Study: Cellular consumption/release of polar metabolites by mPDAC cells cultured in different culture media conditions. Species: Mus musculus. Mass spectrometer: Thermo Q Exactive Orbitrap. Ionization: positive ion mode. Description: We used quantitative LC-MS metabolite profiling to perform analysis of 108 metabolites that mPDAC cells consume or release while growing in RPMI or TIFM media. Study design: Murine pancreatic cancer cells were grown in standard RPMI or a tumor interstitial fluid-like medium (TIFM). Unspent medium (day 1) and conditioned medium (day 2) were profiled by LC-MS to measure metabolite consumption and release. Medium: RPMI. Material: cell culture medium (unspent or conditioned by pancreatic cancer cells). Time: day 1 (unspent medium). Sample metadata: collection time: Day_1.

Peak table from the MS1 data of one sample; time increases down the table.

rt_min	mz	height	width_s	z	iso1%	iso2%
6.60	92.482	1.9e5	18	-	-	-
6.60	232.649	1.9e5	19	-	-	-
6.60	119.962	1.8e5	13	-	-	-
6.60	81.562	1.7e5	14	-	-	-
6.60	437.018	1.7e5	19	-	-	-
6.60	753.774	1.6e5	10	-	-	-
6.60	395.815	1.5e5	19	-	-	-
6.60	104.427	1.5e5	14	-	-	-
6.60	197.556	1.5e5	26	-	-	-
6.60	271.362	1.5e5	19	-	-	-
6.60	188.445	1.5e5	25	-	-	-
6.60	89.217	1.4e5	20	-	-	-
6.60	88.808	1.4e5	18	-	-	-
6.60	109.254	1.4e5	18	-	-	-
6.60	341.051	1.3e5	27	-	-	-
6.60	93.455	1.3e5	15	-	-	-
6.60	115.970	1.3e5	10	-	-	-
6.60	74.235	1.3e5	23	-	-	-
6.60	82.284	1.2e5	10	-	-	-
6.60	74.229	1.2e5	10	-	-	-
6.60	416.215	1.2e5	27	-	-	-
6.60	506.441	1.2e5	13	-	-	-
6.60	102.889	1.2e5	21	-	-	-
6.60	360.176	1.1e5	7	-	-	-
6.60	96.144	1.1e5	20	-	-	-
6.60	74.227	1.0e5	10	-	-	-
6.60	79.115	1.0e5	26	-	-	-
6.60	74.232	8.9e4	15	-	-	-
6.61	152.048	5.5e5	202	-	-	-
6.61	237.197	5.3e5	91	-	-	-
6.61	119.090	4.7e5	20	-	-	-
6.61	228.124	2.6e5	13	-	-	-
6.61	159.640	2.6e5	5	-	-	-
6.61	116.030	2.1e5	10	-	-	-
6.61	350.418	2.1e5	18	-	-	-
6.61	753.791	2.0e5	13	-	-	-
6.61	192.272	2.0e5	20	-	-	-
6.61	213.124	2.0e5	11	-	-	-
6.61	245.196	1.9e5	23	-	-	-
6.61	256.782	1.9e5	20	-	-	-
6.61	75.032	1.8e5	17	-	-	-
6.61	119.328	1.8e5	12	-	-	-
6.61	301.951	1.7e5	21	-	-	-
6.61	115.993	1.7e5	14	-	-	-
6.61	98.831	1.7e5	10	-	-	-
6.61	123.103	1.7e5	13	-	-	-
6.61	146.713	1.7e5	17	-	-	-
6.61	229.200	1.6e5	27	-	-	-
6.61	108.151	1.6e5	12	-	-	-
6.61	125.920	1.5e5	23	-	-	-
6.61	97.534	1.4e5	19	-	-	-
6.61	98.858	1.3e5	10	-	-	-
6.61	170.118	1.3e5	20	-	-	-
6.61	88.810	1.2e5	17	-	-	-
6.61	93.018	1.2e5	14	-	-	-
6.61	74.266	1.2e5	7	-	-	-
6.61	116.011	1.2e5	18	-	-	-
6.61	85.261	1.2e5	25	-	-	-
6.61	74.239	1.1e5	32	-	-	-
6.61	70.636	8.9e4	12	-	-	-
6.61	79.804	8.7e4	11	-	-	-
6.63	638.323	4.6e5	18	-	-	-
6.63	159.581	3.7e5	17	-	-	-
6.63	553.953	2.9e5	6	-	-	-
6.63	303.229	2.8e5	8	-	-	-
6.63	662.498	2.5e5	15	-	-	-
6.63	424.002	2.3e5	20	-	-	-
6.63	469.814	1.9e5	18	-	-	-
6.63	128.709	1.9e5	15	-	-	-
6.63	184.731	1.6e5	18	-	-	-
6.63	162.562	1.6e5	20	-	-	-
6.63	107.608	1.5e5	26	-	-	-
6.63	287.221	1.4e5	17	-	-	-
6.63	506.432	1.4e5	15	-	-	-
6.63	221.040	1.3e5	27	-	-	-
6.63	86.032	1.3e5	15	-	-	-
6.63	74.258	1.2e5	20	-	-	-
6.63	94.786	1.1e5	29	-	-	-
6.63	75.805	1.0e5	17	-	-	-
6.63	72.399	9.6e4	8	-	-	-
6.63	72.699	8.8e4	33	-	-	-
6.65	168.776	1.9e5	13	-	-	-
6.65	290.269	1.8e5	38	-	-	-
6.65	264.963	1.7e5	18	-	-	-
6.65	237.907	1.7e5	12	-	-	-
6.65	216.328	1.6e5	23	-	-	-
6.65	113.241	1.4e5	15	-	-	-
6.65	261.368	1.4e5	10	-	-	-
6.65	115.618	1.3e5	15	-	-	-
6.65	74.241	1.2e5	14	-	-	-
6.65	411.562	1.2e5	30	-	-	-
6.65	90.458	1.1e5	18	-	-	-
6.65	85.206	9.8e4	10	-	-	-
6.65	74.237	8.8e4	27	-	-	-
6.67	199.181	4.5e5	30	-	-	-
6.67	178.108	2.9e5	21	-	-	-
6.67	325.180	1.9e5	14	-	-	-
6.67	196.081	1.6e5	12	-	-	-
6.67	198.113	1.5e5	25	-	-	-
6.67	294.444	1.4e5	20	-	-	-
6.67	188.500	1.4e5	6	-	-	-
6.67	85.236	1.3e5	7	-	-	-
6.67	205.904	1.2e5	10	-	-	-
6.67	86.420	1.0e5	11	-	-	-
6.69	311.033	6.5e5	15	-	-	-
6.69	120.102	5.4e5	148	-	-	-
6.69	424.123	3.3e5	7	-	-	-
6.69	264.160	1.6e5	10	-	-	-
6.69	216.059	1.3e5	12	-	-	-
6.69	85.224	1.2e5	23	-	-	-
6.69	99.431	1.1e5	19	-	-	-
6.71	314.108	3.2e5	23	-	-	-
6.71	400.888	1.9e5	18	-	-	-
6.71	377.050	1.9e5	14	-	-	-
6.71	226.181	1.5e5	12	-	-	-
6.71	283.123	1.2e5	26	-	-	-
6.71	350.411	1.1e5	24	-	-	-
6.73	272.080	5.7e5	13	-	-	-
6.73	376.140	5.0e5	15	-	-	-
6.73	331.223	2.0e5	24	-	-	-
6.73	341.067	1.8e5	5	-	-	-
6.73	408.369	8.5e4	11	-	-	-
6.75	182.061	3.5e5	13	-	-	-
6.75	159.089	3.0e5	25	-	-	-
6.75	188.129	1.3e5	20	-	-	-
6.75	115.968	8.7e4	13	-	-	-
6.77	260.163	4.2e5	18	-	-	-
6.77	152.074	1.6e5	10	-	-	-
6.77	336.327	1.5e5	10	-	-	-
6.77	192.160	7.6e4	7	-	-	-
6.77	71.804	7.4e4	12	-	-	-
6.79	276.091	2.4e5	21	-	-	-
6.79	74.024	1.1e5	6	-	-	-
6.79	668.343	1.0e5	20	-	-	-
6.79	202.108	8.9e4	10	-	-	-
6.79	98.844	8.1e4	24	-	-	-
6.81	422.128	5.6e5	12	-	-	-
6.81	150.048	2.3e5	17	-	-	-
6.81	244.191	1.9e5	46	-	-	-
6.81	171.942	1.6e5	5	-	-	-
6.81	482.406	1.2e5	16	-	-	-
6.81	438.380	1.1e5	21	-	-	-
6.81	87.027	8.6e4	17	-	-	-
6.81	89.071	8.4e4	10	-	-	-
6.81	93.019	6.7e4	18	-	-	-
6.81	74.231	5.2e4	8	-	-	-
6.83	155.054	5.5e5	14	-	-	-
6.83	150.068	3.4e5	11	-	-	-
6.83	361.147	3.3e5	17	-	-	-
6.83	477.167	3.2e5	10	-	-	-
6.83	234.015	1.0e5	16	-	-	-
6.83	103.087	7.9e4	8	-	-	-
6.85	191.085	5.9e5	14	-	-	-
6.85	150.040	5.3e5	6	-	-	-
6.85	150.050	5.0e5	17	-	-	-
6.85	150.079	3.4e5	10	-	-	-
6.85	138.049	3.3e5	17	-	-	-
6.85	239.107	3.0e5	20	-	-	-
6.85	424.141	1.9e5	7	-	-	-
6.85	487.394	1.8e5	15	-	-	-
6.85	172.097	1.6e5	66	-	-	-
6.85	335.127	1.3e5	8	-	-	-
6.85	149.024	1.1e5	23	-	-	-
6.85	226.108	1.0e5	6	-	-	-
6.85	295.158	8.5e4	11	-	-	-
6.85	389.194	8.0e4	12	-	-	-
6.85	227.562	7.6e4	16	-	-	-
6.87	102.055	2.1e5	16	-	-	-
6.87	332.186	1.7e5	13	-	-	-
6.87	130.066	1.5e5	23	-	-	-
6.87	158.081	1.2e5	42	-	-	-
6.87	210.088	9.7e4	17	-	-	-
6.87	94.053	8.6e4	21	-	-	-
6.87	316.191	8.4e4	13	-	-	-
6.87	237.907	8.0e4	18	-	-	-
6.87	82.646	7.4e4	17	-	-	-
6.87	242.159	6.5e4	7	-	-	-
6.89	144.081	4.3e5	20	-	-	-
6.89	464.066	1.4e5	10	-	-	-
6.89	753.789	9.9e4	16	-	-	-
6.89	464.361	9.6e4	14	-	-	-
6.89	138.076	8.9e4	17	-	-	-
6.89	119.962	8.7e4	17	-	-	-
6.89	239.148	7.9e4	13	-	-	-
6.89	152.033	7.2e4	8	-	-	-
6.89	463.777	6.8e4	11	-	-	-
6.89	89.079	6.7e4	47	-	-	-
6.91	74.024	2.4e5	7	-	-	-
6.91	157.071	1.6e5	12	-	-	-
6.91	136.105	9.1e4	21	-	-	-
6.91	167.081	8.7e4	12	-	-	-
6.91	171.138	8.3e4	19	-	-	-
6.91	90.037	8.2e4	13	-	-	-
6.91	74.060	6.5e4	30	-	-	-
6.91	74.227	6.5e4	8	-	-	-
6.91	232.647	6.4e4	18	-	-	-
6.93	151.056	4.9e5	14	-	-	-
6.93	388.191	3.1e5	16	-	-	-
6.93	194.023	3.0e5	16	-	-	-
6.93	228.036	2.0e5	12	-	-	-
